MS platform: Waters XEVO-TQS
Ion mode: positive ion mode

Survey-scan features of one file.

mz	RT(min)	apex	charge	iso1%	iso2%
737.577	4.26	4.3e7	-	-	-
738.281	4.26	3.8e7	-	-	-
831.922	4.26	3.8e7	-	-	-
760.043	4.26	3.7e7	-	-	-
327.394	4.26	3.1e7	-	-	-
694.628	4.26	2.9e7	-	-	-
694.372	4.28	5.6e7	-	-	-
327.266	4.28	5.1e7	-	-	-
326.754	4.28	5.0e7	-	-	-
694.436	4.28	4.8e7	-	-	-
694.500	4.28	4.0e7	-	-	-
737.513	4.28	3.9e7	-	-	-
831.986	4.28	3.8e7	-	-	-
759.659	4.28	3.6e7	-	-	-
737.449	4.28	3.5e7	-	-	-
831.730	4.28	3.4e7	-	-	-
831.666	4.28	3.2e7	-	-	-
833.010	4.28	3.1e7	-	-	-
833.074	4.28	3.1e7	-	-	-
832.626	4.28	3.0e7	-	-	-
737.065	4.30	5.9e7	-	-	-
736.745	4.30	5.5e7	-	-	-
737.257	4.30	5.0e7	-	-	-
327.330	4.30	4.4e7	-	-	-
737.641	4.30	4.0e7	-	-	-
831.794	4.30	3.9e7	-	-	-
832.050	4.30	3.7e7	-	-	-
832.818	4.30	3.2e7	-	-	-
759.531	4.30	3.2e7	-	-	-
832.946	4.30	3.2e7	-	-	-
832.754	4.30	3.0e7	-	-	-
536.141	4.30	3.0e7	-	-	-
737.001	4.32	6.5e7	-	-	-
736.873	4.32	6.3e7	-	-	-
736.937	4.32	6.1e7	-	-	-
736.809	4.32	5.7e7	-	-	-
736.617	4.32	5.2e7	-	-	-
737.897	4.32	5.1e7	-	-	-
738.025	4.32	4.7e7	-	-	-
737.961	4.32	4.6e7	-	-	-
737.321	4.32	4.6e7	-	-	-
738.217	4.32	4.1e7	-	-	-
758.379	4.32	4.0e7	-	-	-
737.385	4.32	3.9e7	-	-	-
759.723	4.32	3.7e7	-	-	-
759.595	4.32	3.4e7	-	-	-
760.171	4.32	3.3e7	-	-	-
758.507	4.34	3.8e7	-	-	-
759.915	4.34	3.8e7	-	-	-
758.443	4.34	3.7e7	-	-	-
832.114	4.36	3.4e7	-	-	-
759.403	4.38	3.0e7	-	-	-
326.498	4.40	3.8e7	-	-	-
686.371	4.42	3.2e7	-	-	-
832.178	4.43	3.5e7	-	-	-
759.467	4.43	3.0e7	-	-	-
535.885	4.47	2.9e7	-	-	-
832.562	4.62	2.6e7	-	-	-
459.775	4.64	2.6e7	-	-	-
327.394	4.64	2.5e7	-	-	-
362.666	4.66	3.6e7	-	-	-
832.690	4.68	2.8e7	-	-	-
738.153	4.72	2.7e7	-	-	-
536.077	4.74	3.2e7	-	-	-
694.628	4.78	2.5e7	-	-	-
535.821	4.80	2.6e7	-	-	-
132.454	4.82	2.7e7	-	-	-
132.198	4.83	8.8e7	-	-	-
132.006	4.83	8.7e7	-	-	-
132.262	4.83	8.7e7	-	-	-
131.814	4.83	8.6e7	-	-	-
131.750	4.83	7.9e7	-	-	-
132.326	4.83	7.6e7	-	-	-
131.622	4.83	6.2e7	-	-	-
132.390	4.83	5.2e7	-	-	-
686.435	4.83	2.7e7	-	-	-
132.134	4.85	9.2e7	-	-	-
131.942	4.85	8.8e7	-	-	-
131.686	4.85	7.6e7	-	-	-
131.558	4.85	4.3e7	-	-	-
686.371	4.85	2.9e7	-	-	-
737.385	4.87	2.6e7	-	-	-
132.070	4.89	8.9e7	-	-	-
131.878	4.91	8.7e7	-	-	-
103.964	5.01	1.3e8	-	-	-
104.028	5.01	1.3e8	-	-	-
104.156	5.01	1.3e8	-	-	-
103.836	5.02	1.3e8	-	-	-
103.900	5.02	1.3e8	-	-	-
104.092	5.02	1.3e8	-	-	-
104.220	5.02	1.3e8	-	-	-
104.284	5.02	1.3e8	-	-	-
104.348	5.04	1.3e8	-	-	-
103.772	5.06	1.3e8	-	-	-
103.708	5.08	1.3e8	-	-	-
104.412	5.10	1.3e8	-	-	-
104.476	5.10	6.8e7	-	-	-
536.205	5.10	2.7e7	-	-	-
103.644	5.12	1.3e8	-	-	-
535.821	5.18	2.8e7	-	-	-
